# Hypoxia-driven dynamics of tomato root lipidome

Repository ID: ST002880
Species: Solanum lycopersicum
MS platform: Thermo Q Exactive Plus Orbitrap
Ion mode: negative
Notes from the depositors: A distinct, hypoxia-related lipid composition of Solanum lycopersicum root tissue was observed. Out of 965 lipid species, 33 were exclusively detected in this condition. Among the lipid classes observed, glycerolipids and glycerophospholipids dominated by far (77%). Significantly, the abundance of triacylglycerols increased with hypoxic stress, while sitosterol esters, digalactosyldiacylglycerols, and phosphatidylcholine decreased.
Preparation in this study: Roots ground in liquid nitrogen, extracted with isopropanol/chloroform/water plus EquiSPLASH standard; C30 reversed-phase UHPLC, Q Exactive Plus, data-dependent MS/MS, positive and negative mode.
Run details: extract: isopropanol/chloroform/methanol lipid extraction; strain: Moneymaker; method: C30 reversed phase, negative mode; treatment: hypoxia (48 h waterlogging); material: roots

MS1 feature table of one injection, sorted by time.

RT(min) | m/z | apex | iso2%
25.93 | 154.973 | 1.3e5 | -
25.93 | 195.024 | 8.7e4 | -
25.93 | 159.893 | 8.5e4 | -
25.93 | 319.873 | 7.9e4 | -
25.93 | 234.924 | 6.5e4 | -
25.95 | 280.898 | 4.5e5 | -
25.95 | 146.922 | 1.6e5 | -
26.01 | 913.714 | 2.8e5 | 25
26.01 | 243.953 | 9.8e4 | -
26.02 | 901.714 | 6.2e4 | -
26.03 | 103.039 | 1.4e5 | -
26.05 | 112.980 | 2.0e5 | -
26.05 | 214.909 | 7.1e4 | -
26.06 | 112.946 | 2.2e5 | -
26.09 | 113.024 | 2.2e5 | -
26.09 | 332.855 | 6.3e4 | -
26.10 | 210.848 | 1.4e5 | -
26.10 | 214.851 | 8.5e4 | -
26.10 | 239.059 | 7.7e4 | -
26.12 | 212.849 | 1.7e5 | -
26.14 | 112.945 | 1.5e5 | -
26.14 | 206.850 | 1.2e5 | -
26.14 | 208.848 | 8.7e4 | -
26.15 | 113.023 | 1.9e5 | -
26.19 | 146.922 | 1.2e5 | -
26.21 | 112.980 | 2.2e5 | -
26.24 | 927.730 | 1.7e5 | 23
26.25 | 146.922 | 1.2e5 | -
26.25 | 695.635 | 7.1e4 | -
26.26 | 113.022 | 2.2e5 | -
26.31 | 112.987 | 1.8e5 | -
26.31 | 112.944 | 1.7e5 | -
26.32 | 915.730 | 2.4e5 | 22
26.33 | 330.857 | 9.8e4 | -
26.33 | 129.054 | 8.3e4 | -
26.35 | 239.059 | 8.9e4 | -
26.36 | 335.856 | 7.8e4 | -
26.38 | 117.935 | 5.0e5 | -
26.38 | 336.856 | 1.5e5 | -
26.38 | 103.039 | 1.5e5 | -
26.38 | 259.901 | 1.2e5 | -
26.38 | 333.856 | 1.0e5 | -
26.38 | 228.994 | 9.0e4 | -
26.38 | 338.858 | 6.8e4 | -
26.40 | 116.919 | 5.4e5 | -
26.40 | 334.855 | 1.4e5 | -
26.40 | 317.006 | 1.1e5 | -
26.45 | 280.898 | 3.8e5 | -
26.45 | 146.965 | 1.3e5 | -
26.45 | 234.923 | 6.9e4 | -
26.47 | 927.729 | 2.4e5 | -
26.50 | 147.920 | 8.6e4 | -
26.50 | 196.878 | 6.1e4 | -
26.53 | 261.914 | 2.4e5 | -
26.53 | 146.922 | 1.6e5 | -
26.53 | 799.698 | 1.5e5 | -
26.53 | 241.856 | 1.2e5 | -
26.53 | 113.024 | 1.2e5 | -
26.53 | 341.857 | 7.8e4 | -
26.55 | 224.880 | 2.1e5 | -
26.55 | 154.973 | 1.9e5 | -
26.55 | 163.839 | 1.5e5 | -
26.55 | 195.024 | 1.5e5 | -
26.55 | 165.836 | 1.4e5 | -
26.55 | 264.934 | 1.4e5 | -
26.55 | 239.059 | 1.3e5 | -
26.55 | 293.049 | 1.2e5 | -
26.55 | 187.888 | 1.1e5 | -
26.55 | 144.027 | 1.1e5 | -
26.55 | 190.858 | 1.1e5 | -
26.55 | 235.085 | 1.0e5 | -
26.55 | 184.889 | 1.0e5 | -
26.55 | 313.078 | 9.6e4 | -
26.55 | 170.832 | 9.5e4 | -
26.55 | 243.853 | 9.3e4 | -
26.55 | 156.894 | 9.1e4 | -
26.55 | 129.974 | 9.1e4 | -
26.55 | 183.897 | 8.6e4 | -
26.55 | 165.040 | 7.8e4 | -
26.55 | 329.901 | 7.4e4 | -
26.55 | 168.835 | 7.3e4 | -
26.55 | 173.868 | 7.1e4 | -
26.55 | 272.019 | 7.1e4 | -
26.55 | 251.885 | 6.7e4 | -
26.55 | 192.856 | 6.5e4 | -
26.55 | 189.888 | 6.2e4 | -
26.55 | 192.890 | 6.1e4 | -
26.62 | 112.944 | 1.5e5 | -
26.64 | 112.980 | 1.9e5 | -
26.64 | 683.635 | 2.7e5 | 15
26.65 | 112.946 | 2.0e5 | -
26.66 | 113.024 | 1.7e5 | -
26.68 | 915.730 | 3.2e5 | 23
26.69 | 117.935 | 3.7e5 | -
26.71 | 113.023 | 2.2e5 | -
26.71 | 112.945 | 1.7e5 | -
26.71 | 158.990 | 1.0e5 | -
26.75 | 929.746 | 1.2e5 | -
26.75 | 239.059 | 8.8e4 | -
26.77 | 234.923 | 7.8e4 | -
